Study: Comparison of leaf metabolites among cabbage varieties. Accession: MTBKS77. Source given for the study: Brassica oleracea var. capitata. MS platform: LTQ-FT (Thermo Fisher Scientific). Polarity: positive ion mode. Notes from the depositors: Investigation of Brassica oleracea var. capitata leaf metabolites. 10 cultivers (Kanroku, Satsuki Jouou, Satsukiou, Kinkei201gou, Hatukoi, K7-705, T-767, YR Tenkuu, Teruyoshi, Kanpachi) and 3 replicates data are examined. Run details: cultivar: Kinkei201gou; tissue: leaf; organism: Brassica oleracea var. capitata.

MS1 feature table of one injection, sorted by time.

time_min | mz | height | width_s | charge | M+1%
16.12 | 609.292 | 3.1e4 | 346 | - | -
16.12 | 249.206 | 1.7e4 | 40 | - | -
16.12 | 773.175 | 1.7e4 | 13 | - | -
16.12 | 324.207 | 7.9e3 | 15 | - | -
16.17 | 540.612 | 4.3e4 | 96 | - | -
16.17 | 532.159 | 2.0e4 | 11 | - | -
16.24 | 612.289 | 1.1e4 | 10 | - | -
16.27 | 342.176 | 4.4e4 | 8 | - | -
16.27 | 811.376 | 1.4e4 | 123 | - | -
16.27 | 195.087 | 8.8e3 | 24 | - | -
16.30 | 1120.727 | 3.1e4 | 111 | 1 | 36
16.30 | 818.412 | 1.7e4 | 33 | 2 | 94
16.30 | 224.185 | 1.6e4 | 51 | - | -
16.30 | 495.114 | 8.7e3 | 52 | - | -
16.30 | 1148.761 | 8.1e3 | 45 | - | -
16.30 | 324.206 | 7.7e3 | 11 | - | -
16.33 | 469.353 | 4.0e4 | 54 | - | -
16.33 | 607.264 | 1.0e4 | 132 | - | -
16.38 | 378.039 | 3.3e4 | 168 | - | -
16.42 | 1123.677 | 3.9e4 | 105 | 1 | 67
16.45 | 372.126 | 3.1e4 | 18 | - | -
16.51 | 448.193 | 5.4e4 | 12 | - | -
16.54 | 987.963 | 3.6e4 | 14 | - | -
16.54 | 382.029 | 1.9e4 | 51 | - | -
16.57 | 1087.250 | 2.5e4 | 8 | - | -
16.57 | 726.190 | 2.5e4 | 12 | - | -
16.57 | 1117.208 | 1.2e4 | 12 | - | -
16.57 | 372.120 | 1.1e4 | 15 | - | -
16.57 | 496.054 | 9.5e3 | 12 | - | -
16.57 | 223.512 | 8.8e3 | 24 | - | -
16.57 | 207.159 | 8.5e3 | 21 | - | -
16.57 | 811.875 | 8.0e3 | 25 | - | -
16.57 | 963.318 | 8.0e3 | 16 | - | -
16.57 | 380.039 | 7.6e3 | 30 | - | -
16.62 | 236.184 | 5.1e4 | 47 | - | -
16.62 | 963.376 | 4.9e4 | 15 | 1 | 58
16.62 | 709.197 | 4.7e4 | 10 | - | -
16.62 | 376.042 | 3.1e4 | 25 | - | -
16.62 | 733.155 | 3.0e4 | 12 | 1 | 30
16.62 | 1080.319 | 3.0e4 | 10 | 1 | 50
16.62 | 559.109 | 2.0e4 | 8 | - | -
16.62 | 308.000 | 1.2e4 | 39 | - | -
16.62 | 1165.010 | 1.1e4 | 12 | - | -
16.65 | 987.462 | 2.9e4 | 17 | 1 | 67
16.65 | 425.066 | 1.3e4 | 15 | - | -
16.71 | 381.035 | 2.1e4 | 15 | - | -
16.71 | 249.206 | 1.5e4 | 15 | - | -
16.71 | 493.116 | 9.3e3 | 10 | - | -
16.74 | 266.232 | 4.6e4 | 31 | - | -
16.74 | 224.185 | 1.5e4 | 6 | - | -
16.74 | 1125.683 | 9.1e3 | 29 | - | -
16.77 | 1123.676 | 3.5e4 | 21 | - | -
16.77 | 811.904 | 8.6e3 | 19 | - | -
16.81 | 540.612 | 4.4e4 | 23 | - | -
16.81 | 198.185 | 9.3e3 | 11 | - | -
16.86 | 469.353 | 3.7e4 | 19 | - | -
16.86 | 470.357 | 1.9e4 | 17 | - | -
16.86 | 224.186 | 1.9e4 | 19 | - | -
16.86 | 610.274 | 1.5e4 | 13 | - | -
16.89 | 1120.728 | 2.9e4 | 19 | - | -
16.89 | 1146.753 | 2.1e4 | 15 | 1 | 66
16.89 | 1140.655 | 9.0e3 | 13 | - | -
16.93 | 379.038 | 5.5e4 | 43 | - | -
16.96 | 381.035 | 2.1e4 | 15 | - | -
16.96 | 1119.650 | 9.4e3 | 10 | - | -
16.96 | 377.046 | 7.9e3 | 20 | - | -
17.02 | 236.184 | 4.5e4 | 18 | - | -
17.02 | 555.053 | 2.8e4 | 23 | - | -
17.02 | 467.109 | 1.5e4 | 18 | - | -
17.02 | 468.099 | 1.0e4 | 21 | - | -
17.07 | 1034.947 | 3.7e4 | 25 | 1 | 32
17.07 | 1035.448 | 2.3e4 | 25 | - | -
17.07 | 198.185 | 1.8e4 | 18 | - | -
17.07 | 957.109 | 1.5e4 | 17 | - | -
17.07 | 466.068 | 1.4e4 | 14 | - | -
17.07 | 467.084 | 1.4e4 | 23 | - | -
17.07 | 468.076 | 8.7e3 | 19 | - | -
17.10 | 1185.278 | 5.8e4 | 7 | 1 | 47
17.10 | 1057.342 | 5.5e4 | 23 | 1 | 59
17.10 | 498.169 | 3.9e4 | 14 | - | -
17.10 | 1282.259 | 3.5e4 | 14 | - | -
17.10 | 1362.218 | 2.4e4 | 7 | 1 | 52
17.10 | 914.103 | 2.2e4 | 19 | 1 | 59
17.10 | 834.154 | 2.1e4 | 16 | - | -
17.10 | 737.216 | 2.0e4 | 14 | - | -
17.10 | 324.207 | 1.8e4 | 12 | - | -
17.10 | 391.284 | 1.4e4 | 22 | - | -
17.10 | 142.097 | 9.0e3 | 43 | - | -
17.14 | 249.206 | 4.6e4 | 14 | - | -
17.14 | 654.175 | 2.3e4 | 10 | - | -
17.14 | 449.075 | 1.9e4 | 16 | - | -
17.14 | 914.134 | 1.7e4 | 12 | - | -
17.14 | 207.159 | 1.6e4 | 9 | - | -
17.14 | 249.204 | 1.4e4 | 21 | - | -
17.14 | 223.509 | 1.3e4 | 16 | - | -
17.14 | 914.184 | 1.1e4 | 16 | - | -
17.17 | 205.094 | 5.1e4 | 9 | - | -
17.17 | 246.122 | 3.8e4 | 12 | - | -
17.17 | 544.014 | 3.3e4 | 23 | - | -
17.17 | 836.193 | 2.8e4 | 14 | - | -
